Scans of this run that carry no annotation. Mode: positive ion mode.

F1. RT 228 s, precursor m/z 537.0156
mass;Abund
101.969;0.169
147.045;1.000
148.053;0.352
149.050;0.169
151.078;0.313
155.081;0.166
178.099;0.190
179.070;0.172
196.111;0.180
204.106;0.194
209.136;0.285
249.181;0.169
251.178;0.211
265.062;0.180
270.193;0.215
284.884;0.166
297.187;0.211
298.189;0.169

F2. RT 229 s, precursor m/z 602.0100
mass;Abund
142.974;0.234
143.088;0.216
168.994;0.234
176.863;0.345
182.979;0.351
197.121;0.246
201.005;0.275
209.052;0.211
215.098;0.205
241.002;0.211
272.117;0.199
285.096;0.205
297.171;0.246
398.181;0.281
431.177;0.345
449.190;0.199
469.243;0.246
517.237;1.000

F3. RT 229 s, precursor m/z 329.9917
mass;Abund
107.050;1.000
117.996;0.350
123.156;0.342
128.065;0.342
133.103;0.366
143.082;0.390
159.087;0.350
161.089;0.390
165.099;0.366
166.078;0.350
167.082;0.577
195.036;0.398
197.096;0.406
247.033;0.423
267.186;0.366
279.169;0.374
289.061;0.358
297.187;0.406

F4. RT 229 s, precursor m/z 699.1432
mass;Abund
156.980;0.239
205.129;0.400
206.136;0.348
208.135;0.239
212.079;0.232
245.911;0.323
290.071;0.290
337.180;0.239
353.190;0.258
366.944;0.252
368.723;0.277
477.784;0.232
488.194;0.258
517.241;1.000
518.258;0.400
555.662;0.258
559.158;0.239
632.231;0.232

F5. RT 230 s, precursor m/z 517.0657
mass;Abund
110.070;0.204
159.969;0.194
203.052;1.000
205.030;0.245
205.126;0.241
209.124;0.190
222.054;0.227
223.078;0.199
225.086;0.194
276.111;0.259
284.733;0.268
339.299;0.236
355.185;0.264
363.058;0.245
374.327;0.199
405.214;0.190
414.181;0.213
442.199;0.208

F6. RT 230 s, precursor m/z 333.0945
mass;Abund
105.070;0.628
119.085;0.979
128.061;0.557
131.084;0.829
142.076;0.600
145.100;0.800
157.098;0.657
158.104;0.486
167.086;0.521
181.095;0.500
195.114;0.614
199.150;0.628
208.118;0.514
209.151;0.457
223.146;1.000
225.159;0.657
241.159;0.586
269.150;0.700

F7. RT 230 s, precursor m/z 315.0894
mass;Abund
131.084;0.812
141.072;0.692
145.101;0.735
147.080;0.837
155.085;1.000
158.108;0.692
159.117;0.649
165.089;0.727
181.098;0.487
185.096;0.692
195.113;0.675
197.134;0.684
225.157;0.624
237.161;0.684
241.082;0.496
251.191;0.769
269.187;0.675
297.175;0.624

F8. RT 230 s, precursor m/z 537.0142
mass;Abund
119.051;0.163
141.070;0.107
147.043;1.000
147.121;0.137
148.048;0.165
158.998;0.159
166.060;0.107
209.131;0.171
223.151;0.186
235.149;0.111
251.178;0.308
269.191;0.257
279.171;0.146
297.186;0.204
413.171;0.116
449.185;0.150
450.174;0.107
495.256;0.321

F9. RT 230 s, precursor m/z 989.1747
mass;Abund
127.037;0.113
145.051;0.086
200.046;0.077
251.182;0.162
256.759;0.078
269.194;0.124
297.184;0.322
298.186;0.078
315.192;0.202
316.194;0.098
333.207;0.122
334.204;0.187
491.679;0.081
495.260;1.000
496.263;0.496
502.559;0.096
517.240;0.150
518.257;0.106

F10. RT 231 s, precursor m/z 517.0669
mass;Abund
95.011;0.266
133.064;0.237
151.043;0.284
159.012;0.266
181.110;0.260
182.033;0.343
185.045;0.254
203.053;1.000
204.049;0.237
259.118;0.243
337.192;0.243
449.191;0.284
454.763;0.331
455.502;0.266
467.323;0.243
469.545;0.260
499.170;0.254
515.189;0.308

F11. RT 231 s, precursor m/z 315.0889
mass;Abund
106.069;0.377
118.869;0.423
119.085;0.608
133.100;0.869
142.073;0.438
147.082;1.000
155.087;0.438
160.128;0.392
167.085;0.762
169.105;0.531
194.109;0.415
197.132;0.523
205.100;0.516
207.114;0.400
223.145;0.377
238.134;0.392
241.193;0.885
297.195;0.377

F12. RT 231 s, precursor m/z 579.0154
mass;Abund
98.972;0.202
107.049;0.268
110.976;0.212
122.869;0.298
134.999;0.268
144.977;0.470
158.998;1.000
177.010;0.232
205.003;0.273
223.054;0.207
231.031;0.268
240.066;0.293
249.089;0.369
326.909;0.222
413.136;0.364
422.661;0.283
431.176;0.369
449.172;0.252

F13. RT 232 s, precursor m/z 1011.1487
mass;Abund
180.944;0.242
253.887;0.275
322.873;0.282
350.979;0.295
360.219;0.282
415.166;0.248
452.868;0.302
471.125;0.275
497.255;0.289
512.851;0.295
517.230;1.000
518.247;0.550
535.236;0.550
535.264;0.248
614.166;0.255
643.231;0.248
662.670;0.255
916.143;0.456

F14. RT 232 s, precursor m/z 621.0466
mass;Abund
107.049;1.000
129.067;0.236
135.078;0.283
147.081;0.271
165.054;0.704
167.085;0.188
173.057;0.204
183.047;0.162
191.027;0.166
193.083;0.236
197.060;0.169
217.082;0.217
219.071;0.169
261.112;0.373
279.127;0.217
303.001;0.175
324.130;0.162
409.167;0.242

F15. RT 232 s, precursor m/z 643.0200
mass;Abund
122.037;0.123
180.084;0.159
219.234;0.131
235.919;0.126
249.087;0.144
263.088;0.116
271.238;0.136
289.099;0.227
379.131;0.186
395.794;0.126
406.136;0.139
407.103;0.118
410.996;0.131
411.142;1.000
412.143;0.335
413.177;0.126
450.169;0.131
481.185;0.655

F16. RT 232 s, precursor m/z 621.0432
mass;Abund
107.050;0.631
125.030;0.242
151.034;0.317
159.040;0.341
165.053;1.000
167.072;0.290
173.054;0.222
175.037;0.226
175.079;0.373
191.126;0.246
195.067;0.254
204.041;0.222
217.080;0.337
245.085;0.306
279.110;0.329
279.132;0.520
280.134;0.210
409.157;0.302

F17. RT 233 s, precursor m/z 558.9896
mass;Abund
220.932;0.265
251.101;0.305
325.163;0.285
331.076;0.285
335.006;0.298
349.097;0.311
356.028;0.245
368.876;0.285
385.985;0.331
482.241;0.238
511.456;0.232
517.240;0.980
518.237;1.000
519.254;0.318
527.129;0.411
535.244;0.457
541.165;0.464
543.133;0.305

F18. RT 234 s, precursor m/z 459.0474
mass;Abund
107.049;1.000
121.058;0.456
123.043;0.456
131.081;0.396
135.039;0.446
147.084;0.861
149.023;0.465
151.036;0.861
157.087;0.416
165.054;0.465
166.817;0.495
167.069;0.406
175.075;0.465
193.049;0.396
225.095;0.416
233.081;0.584
261.108;0.456
279.125;0.505

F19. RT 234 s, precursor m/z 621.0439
mass;Abund
107.048;1.000
111.060;0.333
121.066;0.554
139.039;0.428
145.065;0.381
147.075;0.315
151.041;0.839
165.055;0.810
170.090;0.333
171.075;0.310
173.058;0.804
175.077;0.482
197.097;0.619
199.076;0.327
261.109;0.488
279.115;0.435
342.375;0.363
596.324;0.345

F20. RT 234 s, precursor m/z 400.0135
mass;Abund
96.990;0.178
106.075;0.196
107.053;0.161
112.930;0.209
133.105;0.170
135.042;1.000
137.047;0.261
152.068;0.352
177.107;0.143
203.082;0.335
204.086;0.161
231.077;0.191
235.014;0.135
254.042;0.130
270.135;0.165
280.797;0.143
335.074;0.148
346.949;0.209

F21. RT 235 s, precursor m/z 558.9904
mass;Abund
137.056;0.378
169.022;0.378
179.071;0.597
201.055;0.403
207.991;0.370
219.061;1.000
232.227;0.336
233.077;0.328
251.089;0.622
283.776;0.378
319.086;0.353
331.080;0.378
341.167;0.395
444.159;0.420
446.196;0.395
509.152;0.361
541.157;0.471
542.156;0.370

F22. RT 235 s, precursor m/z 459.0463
mass;Abund
107.049;1.000
117.072;0.289
123.041;0.258
147.070;0.358
147.884;0.277
149.024;0.308
150.026;0.277
159.046;0.283
165.053;0.516
173.057;0.314
174.063;0.258
193.082;0.245
217.080;0.271
243.108;0.264
255.115;0.264
276.097;0.314
296.139;0.346
304.145;0.371

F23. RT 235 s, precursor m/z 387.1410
mass;Abund
97.965;0.094
113.127;0.073
150.038;0.094
175.869;0.098
178.116;0.380
179.067;0.112
179.122;0.088
189.857;0.069
191.035;0.084
196.130;0.143
200.908;0.080
201.954;0.088
205.128;1.000
206.078;0.084
206.131;0.220
219.151;0.096
227.043;0.096
277.041;0.069

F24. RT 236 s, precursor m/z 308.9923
mass;Abund
98.973;0.424
109.064;0.364
111.037;0.465
119.053;1.000
120.050;0.475
147.042;0.939
148.045;0.465
149.053;0.424
152.956;0.394
179.069;0.404
202.999;0.424
211.019;0.424
228.951;0.475
235.024;0.364
236.031;0.374
239.019;0.374
263.018;0.455
281.017;0.424

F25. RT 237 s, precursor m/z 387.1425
mass;Abund
178.117;0.214
179.124;0.046
194.092;0.041
205.130;1.000
206.132;0.164

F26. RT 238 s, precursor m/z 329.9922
mass;Abund
107.051;1.000
135.101;0.303
147.079;0.427
165.054;0.579
166.998;0.317
178.032;0.386
186.023;0.386
189.100;0.455
193.015;0.297
199.028;0.297
214.118;0.317
219.015;0.552
229.078;0.359
230.160;0.331
232.027;0.359
233.014;0.421
265.036;0.303
278.925;0.352

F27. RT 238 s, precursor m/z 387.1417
mass;Abund
107.049;0.103
134.103;0.126
155.068;0.129
174.035;0.123
178.118;0.251
181.091;0.126
190.082;0.120
192.026;0.159
205.091;0.126
205.130;1.000
205.171;0.103
206.016;0.154
206.132;0.257
214.045;0.148
231.107;0.120
247.978;0.112
257.135;0.134
302.956;0.109

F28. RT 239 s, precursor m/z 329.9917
mass;Abund
97.029;0.402
107.051;1.000
123.008;0.386
124.987;0.307
147.038;0.315
147.132;0.362
148.107;0.370
151.011;0.315
165.051;0.386
167.002;0.331
170.989;0.331
174.968;0.331
175.006;0.370
199.009;0.417
211.032;0.346
219.021;0.488
235.028;0.425
248.063;0.315

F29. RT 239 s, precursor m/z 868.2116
mass;Abund
105.036;0.661
109.070;0.564
191.002;0.742
242.273;0.629
272.133;0.597
277.933;0.613
293.020;0.613
297.064;0.597
405.935;0.694
410.124;1.000
411.115;0.645
458.117;0.645
627.874;0.581
643.218;0.645
644.101;0.758
708.448;0.742
722.448;0.645
817.994;0.613

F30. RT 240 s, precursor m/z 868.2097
mass;Abund
343.030;0.639
387.142;0.694
405.899;0.500
405.991;0.514
411.146;1.000
487.754;0.500
600.911;0.458
604.096;0.597
633.964;0.569
643.252;0.472
644.213;0.597
717.462;0.569
722.487;0.666
748.671;0.514
757.771;0.486
789.031;0.527
801.677;0.514
806.090;0.458

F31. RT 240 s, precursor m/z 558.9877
mass;Abund
147.038;0.701
193.085;0.582
205.088;0.597
219.062;1.000
251.092;0.746
252.092;0.687
291.078;0.522
302.104;0.656
321.195;0.522
331.079;0.597
343.904;0.552
349.084;0.567
350.092;0.537
364.994;0.507
425.169;0.612
431.139;0.970
432.132;0.656
537.668;0.582

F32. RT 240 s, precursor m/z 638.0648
mass;Abund
97.026;0.812
140.024;0.698
151.050;0.642
167.069;0.717
239.148;0.679
273.087;0.660
277.028;0.943
279.119;0.868
280.057;0.906
297.219;0.679
330.105;0.812
335.840;0.736
409.137;1.000
411.152;0.642
446.099;0.679
459.798;0.849
465.156;0.736
478.664;0.943

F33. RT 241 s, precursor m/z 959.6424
mass;Abund
147.043;0.374
216.077;0.354
295.000;0.394
297.123;0.333
424.074;0.364
451.163;0.444
461.113;0.354
485.191;0.414
559.169;0.384
617.040;0.414
642.855;0.465
643.234;1.000
704.751;0.535
718.150;0.313
791.718;0.434
813.102;0.384
825.841;0.394
851.965;0.323

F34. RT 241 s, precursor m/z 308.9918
mass;Abund
98.976;0.556
119.054;0.389
124.989;0.489
127.000;0.333
147.038;1.000
148.047;0.478
179.064;0.456
179.070;0.367
179.079;0.467
189.027;0.489
196.956;0.367
205.012;0.300
235.078;0.433
238.079;0.344
253.028;0.367
259.028;0.378
277.025;0.367
281.054;0.700

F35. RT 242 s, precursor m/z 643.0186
mass;Abund
97.029;0.040
107.047;0.044
165.100;0.044
247.053;0.042
255.081;0.042
258.083;0.043
297.108;0.050
379.112;0.077
411.141;1.000
412.147;0.319
413.142;0.107
449.157;0.104
481.180;0.398
482.187;0.125
483.192;0.041

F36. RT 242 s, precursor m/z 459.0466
mass;Abund
96.056;0.092
107.048;1.000
121.067;0.093
123.045;0.128
133.061;0.119
139.039;0.086
145.065;0.125
148.082;0.083
149.029;0.136
149.061;0.146
151.040;0.211
163.076;0.107
165.054;0.427
173.060;0.109
175.078;0.132
191.073;0.181
261.116;0.095
280.134;0.085

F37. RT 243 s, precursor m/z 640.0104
mass;Abund
107.051;0.130
149.027;0.050
165.061;0.046
201.050;0.054
271.068;0.043
276.088;0.045
297.116;0.094
379.117;0.114
380.118;0.045
410.176;0.049
411.141;1.000
412.144;0.059
425.161;0.046
428.117;0.053
449.156;0.062
481.181;0.311
482.183;0.131
498.139;0.043

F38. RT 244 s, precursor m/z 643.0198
mass;Abund
107.049;0.060
135.040;0.056
151.079;0.046
199.070;0.065
234.070;0.046
247.055;0.059
255.082;0.089
298.109;0.102
330.105;0.052
335.078;0.047
379.116;0.068
411.141;1.000
412.144;0.300
413.155;0.094
449.159;0.068
480.189;0.046
481.181;0.298
482.188;0.130

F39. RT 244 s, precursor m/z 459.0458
mass;Abund
107.050;1.000
108.052;0.257
134.064;0.154
146.998;0.154
147.047;0.189
149.059;0.216
151.039;0.160
165.056;0.453
166.059;0.157
171.083;0.166
175.072;0.207
176.089;0.157
176.988;0.169
193.092;0.151
279.117;0.198
280.137;0.154
289.942;0.195
304.128;0.169

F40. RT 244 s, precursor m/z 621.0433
mass;Abund
107.049;1.000
109.068;0.174
111.043;0.138
121.066;0.148
147.081;0.174
148.085;0.147
151.037;0.140
153.056;0.150
165.054;0.678
167.072;0.371
173.058;0.160
175.040;0.219
175.077;0.258
191.071;0.197
195.085;0.157
217.087;0.366
279.119;0.251
391.154;0.169

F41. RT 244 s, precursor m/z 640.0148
mass;Abund
107.047;0.280
133.085;0.200
190.890;0.231
254.004;0.200
258.081;0.209
274.068;0.204
303.140;0.240
335.133;0.218
411.143;1.000
412.143;0.538
423.316;0.200
449.137;0.276
462.534;0.204
463.168;0.320
469.197;0.204
481.181;0.787
482.193;0.236
638.322;0.231

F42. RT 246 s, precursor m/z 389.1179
mass;Abund
139.046;1.000
170.051;0.687
174.095;0.627
199.186;0.702
217.091;0.523
218.898;0.657
231.776;0.418
241.976;0.687
249.055;0.866
264.166;0.687
273.973;0.657
286.880;0.672
296.030;0.373
332.022;0.358
345.095;0.448
354.711;0.433
383.915;0.463
385.344;0.538

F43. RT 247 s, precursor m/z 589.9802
mass;Abund
154.083;0.500
197.974;0.303
199.012;0.295
247.102;0.361
272.929;0.312
290.076;1.000
291.091;0.385
291.153;0.328
293.112;0.385
293.140;0.328
299.998;0.336
315.934;0.402
316.897;0.303
347.086;0.295
383.879;0.295
448.078;0.369
484.748;0.443
588.317;0.303

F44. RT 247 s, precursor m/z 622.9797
mass;Abund
107.055;0.186
123.121;0.241
133.059;0.191
165.053;0.211
180.097;0.186
207.057;0.196
219.021;0.181
221.100;0.176
323.027;0.186
323.090;1.000
324.095;0.347
325.091;0.246
337.121;0.191
351.147;0.201
410.185;0.256
411.839;0.231
421.038;0.206
460.191;0.216

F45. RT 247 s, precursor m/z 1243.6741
mass;Abund
107.961;0.183
219.029;0.125
251.167;0.145
274.117;0.156
321.070;0.121
322.798;0.125
323.086;1.000
324.023;0.131
324.090;0.377
430.108;0.208
563.005;0.128
682.730;0.121
735.956;0.163
806.390;0.145
811.791;0.118
822.761;0.128
1003.885;0.128
1076.603;0.131

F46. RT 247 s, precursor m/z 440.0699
mass;Abund
99.072;1.000
140.069;0.519
172.916;0.404
231.063;0.539
259.053;0.317
259.926;0.539
272.094;0.365
274.114;0.385
277.104;0.375
284.908;0.490
287.095;0.336
304.118;0.327
316.132;0.510
348.794;0.490
372.183;0.394
374.216;0.442
375.160;0.356
438.192;0.317

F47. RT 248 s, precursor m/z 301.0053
mass;Abund
103.053;0.251
117.072;0.095
137.058;0.087
139.001;0.091
139.036;0.085
153.072;0.102
154.024;0.085
164.096;0.089
166.029;0.104
166.997;0.157
167.046;0.085
182.020;0.354
185.820;0.098
197.044;1.000
198.050;0.106
200.031;0.168
201.035;0.085
246.970;0.091

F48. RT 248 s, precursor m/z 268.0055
mass;Abund
121.027;0.978
122.032;0.583
133.058;0.692
134.041;0.494
136.875;0.615
154.924;0.461
157.087;0.517
158.994;0.461
165.066;0.505
181.051;0.483
183.057;0.571
208.057;0.561
208.083;0.571
226.072;0.549
236.069;1.000
252.068;0.659
265.033;0.571
265.182;0.494

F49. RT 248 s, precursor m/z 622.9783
mass;Abund
107.046;0.301
126.059;0.148
133.082;0.188
159.044;0.164
160.937;0.184
219.023;0.324
237.035;0.148
274.021;0.273
275.106;0.191
280.120;0.176
295.187;0.160
301.053;0.148
309.727;0.156
323.085;1.000
324.096;0.164
325.092;0.168
347.849;0.168
387.937;0.172

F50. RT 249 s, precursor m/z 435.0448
mass;Abund
104.049;0.045
133.052;0.053
146.060;0.281
147.067;0.255
148.077;0.054
149.074;0.045
159.079;0.046
160.073;0.096
172.075;0.138
173.082;0.195
177.057;0.055
188.072;0.082
189.101;1.000
190.105;0.166
191.116;0.073
217.087;0.049
218.084;0.045
232.123;0.085

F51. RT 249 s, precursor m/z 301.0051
mass;Abund
95.048;0.083
98.038;0.078
99.873;0.086
131.052;0.076
132.046;0.083
139.039;0.083
153.018;0.076
154.026;0.130
155.019;0.071
165.030;0.079
167.001;0.102
169.045;0.074
181.928;0.081
182.021;0.551
193.868;0.071
197.044;1.000
198.042;0.104
200.035;0.163

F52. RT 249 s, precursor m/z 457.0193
mass;Abund
107.051;0.432
132.030;0.389
144.829;0.453
158.152;0.495
171.080;0.411
206.096;0.400
208.115;0.400
211.082;1.000
212.084;0.369
213.115;0.579
235.130;0.400
265.123;0.389
287.075;0.432
295.136;0.421
305.045;0.400
324.083;0.369
338.178;0.421
403.344;0.432

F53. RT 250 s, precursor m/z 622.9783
mass;Abund
151.047;0.232
194.087;0.198
219.029;0.396
221.994;0.208
238.087;0.198
323.086;1.000
323.145;0.208
324.088;0.237
337.099;0.188
341.105;0.198
347.089;0.184
382.916;0.193
412.861;0.188
435.187;0.193
486.840;0.198
502.849;0.246
525.580;0.203
621.417;0.179

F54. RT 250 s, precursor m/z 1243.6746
mass;Abund
123.034;0.118
129.980;0.112
151.907;0.115
271.231;0.118
308.080;0.118
309.073;0.109
322.709;0.135
323.085;1.000
324.096;0.214
327.084;0.161
425.809;0.125
440.776;0.105
457.179;0.230
552.092;0.122
630.040;0.109
716.896;0.109
838.822;0.148
916.913;0.122

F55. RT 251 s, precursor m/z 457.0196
mass;Abund
146.055;0.382
159.094;0.346
168.035;0.294
175.042;0.287
182.052;0.279
193.051;0.309
199.144;0.287
211.083;0.537
213.099;1.000
229.099;0.316
237.072;0.390
254.094;0.948
255.122;0.294
288.753;0.309
341.124;0.294
382.387;0.316
435.191;0.316
454.182;0.316

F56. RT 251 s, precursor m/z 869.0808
mass;Abund
165.061;0.093
172.079;0.078
173.086;0.077
189.102;0.090
190.112;0.080
231.095;0.073
232.125;0.087
247.061;0.102
308.797;0.087
326.233;0.085
332.939;0.077
435.190;1.000
436.192;0.343
437.266;0.083
457.178;0.125
458.178;0.140
604.600;0.077
620.848;0.078

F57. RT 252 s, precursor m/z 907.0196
mass;Abund
107.996;0.192
143.107;0.171
207.192;0.184
267.771;0.167
343.941;0.204
381.081;0.249
423.238;0.196
457.170;0.400
458.169;0.204
462.910;0.163
473.143;1.000
474.149;0.547
475.147;0.257
476.157;0.171
559.149;0.208
669.110;0.167
813.232;0.188
878.791;0.237

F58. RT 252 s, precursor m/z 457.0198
mass;Abund
155.987;0.210
169.051;0.216
177.057;0.205
178.019;0.247
189.101;0.210
191.027;0.237
211.084;1.000
212.086;0.231
213.092;0.242
229.094;0.258
246.080;0.258
254.107;0.263
295.773;0.274
312.125;0.210
327.089;0.216
340.117;0.231
422.288;0.216
454.148;0.279

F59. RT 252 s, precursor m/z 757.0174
mass;Abund
211.082;0.094
212.090;0.043
457.172;1.000
458.176;0.267
459.176;0.148

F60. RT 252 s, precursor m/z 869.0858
mass;Abund
147.065;0.054
166.006;0.058
173.088;0.059
189.100;0.058
190.994;0.057
191.115;0.078
324.126;0.067
328.732;0.063
433.685;0.075
434.992;0.059
435.190;1.000
435.390;0.059
436.194;0.497
436.235;0.078
437.196;0.072
457.171;0.103
458.174;0.089
630.480;0.059

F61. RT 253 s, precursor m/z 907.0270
mass;Abund
260.950;0.134
332.874;0.106
361.845;0.140
422.812;0.099
446.129;0.115
457.171;0.304
458.173;0.121
472.171;0.115
473.146;1.000
474.147;0.404
476.154;0.118
488.163;0.118
524.049;0.121
532.190;0.106
543.160;0.121
608.237;0.130
685.222;0.099
803.481;0.140

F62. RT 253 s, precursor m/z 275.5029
mass;Abund
107.047;0.600
151.003;0.631
154.049;0.547
163.060;0.568
172.003;0.663
178.020;0.537
190.059;0.579
191.115;1.000
196.027;0.790
202.070;0.537
204.066;0.558
204.089;0.589
219.031;0.853
223.072;0.558
234.078;0.558
239.071;0.579
247.074;0.631
255.076;0.989

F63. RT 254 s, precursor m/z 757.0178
mass;Abund
211.084;0.076
457.172;1.000
458.177;0.332
459.178;0.103

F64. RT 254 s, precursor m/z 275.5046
mass;Abund
105.050;0.637
141.045;0.494
149.097;0.583
153.067;0.527
174.011;0.494
175.951;0.714
178.014;1.000
189.101;0.494
205.060;0.505
211.858;0.835
215.060;0.769
216.065;0.561
237.046;0.505
237.974;0.505
239.087;0.747
247.077;0.505
255.077;0.604
264.039;0.561

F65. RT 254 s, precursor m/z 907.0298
mass;Abund
105.030;0.278
175.037;0.307
212.084;0.239
323.084;0.216
327.183;0.216
436.829;0.244
453.156;0.233
457.173;1.000
458.168;0.330
473.088;0.369
473.148;0.784
475.140;0.199
490.955;0.301
509.862;0.227
528.116;0.273
536.127;0.205
675.075;0.301
804.277;0.239

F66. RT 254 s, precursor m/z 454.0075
mass;Abund
107.938;0.226
117.893;0.226
123.047;0.236
154.103;0.246
165.025;0.251
189.101;0.333
189.188;0.277
211.081;1.000
213.104;0.220
227.068;0.477
229.099;0.231
233.081;0.231
239.093;0.236
254.098;0.338
255.074;0.272
266.038;0.241
269.081;0.400
286.091;0.251

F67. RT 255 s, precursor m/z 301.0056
mass;Abund
103.056;0.052
124.015;0.048
126.033;0.059
131.047;0.050
136.014;0.052
139.003;0.049
154.026;0.098
160.011;0.045
164.014;0.063
166.997;0.062
168.001;0.074
173.091;0.059
182.021;0.662
183.026;0.079
185.007;0.045
197.044;1.000
198.048;0.125
200.031;0.049

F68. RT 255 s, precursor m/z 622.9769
mass;Abund
158.971;0.193
203.104;0.223
211.014;0.198
219.027;0.604
233.069;0.218
241.936;0.218
301.154;0.262
323.090;1.000
324.073;0.233
324.096;0.277
367.051;0.203
379.129;0.178
454.169;0.282
457.172;0.218
458.178;0.178
471.968;0.198
509.162;0.183
576.272;0.183

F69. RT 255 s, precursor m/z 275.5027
mass;Abund
98.064;0.490
109.080;0.637
145.933;0.529
148.054;0.500
161.046;0.490
173.093;0.873
178.018;0.559
189.054;0.608
194.023;0.510
211.066;0.598
218.082;1.000
220.086;0.853
222.021;0.510
231.034;0.588
243.083;0.510
246.069;0.843
247.086;0.500
255.098;0.539

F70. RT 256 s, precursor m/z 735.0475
mass;Abund
156.079;0.272
176.827;0.367
188.065;0.354
189.098;0.374
190.115;0.292
191.115;0.272
197.045;0.551
301.100;0.592
302.119;0.395
304.125;0.333
396.903;0.279
435.191;0.483
436.195;0.898
457.171;1.000
458.185;0.571
479.983;0.361
528.180;0.279
675.117;0.299

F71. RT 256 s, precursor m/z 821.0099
mass;Abund
105.032;0.289
207.063;0.283
239.078;0.283
241.939;0.264
323.156;0.271
337.143;0.251
406.497;0.296
417.253;0.233
435.172;0.472
435.225;0.289
454.148;0.296
457.172;1.000
458.169;0.453
458.246;0.277
460.208;0.321
595.688;0.314
626.514;0.258
664.829;0.226

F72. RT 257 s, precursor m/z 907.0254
mass;Abund
254.042;0.051
332.714;0.071
357.129;0.045
390.439;0.046
435.221;0.057
457.080;0.052
457.169;0.112
473.144;1.000
473.451;0.046
473.825;0.051
474.149;0.171
475.148;0.224
476.135;0.047
476.172;0.047
477.215;0.047
479.700;0.049
489.198;0.055
861.093;0.048

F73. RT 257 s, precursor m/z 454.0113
mass;Abund
160.006;0.601
160.077;0.332
168.044;0.260
189.100;0.586
203.113;0.260
211.083;1.000
226.073;0.284
228.100;0.250
245.073;0.279
247.061;0.327
254.106;0.385
255.071;0.404
319.108;0.250
340.081;0.245
340.118;0.586
361.338;0.240
420.112;0.240
435.194;0.596

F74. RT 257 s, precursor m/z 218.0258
mass;Abund
118.070;0.431
123.048;0.354
128.050;0.310
129.149;0.354
134.064;0.422
135.048;0.379
145.060;0.388
146.063;0.483
147.082;0.371
148.081;0.414
160.067;0.284
161.057;1.000
161.081;0.310
162.061;0.396
171.085;0.388
175.077;0.939
176.077;0.336
212.842;0.293

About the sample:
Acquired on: maXis
This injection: run type: standard; method: Bruker maXis qTOF, positive ESI, C18 reversed phase LC-MS/MS
Project: NIH Natural Products Library
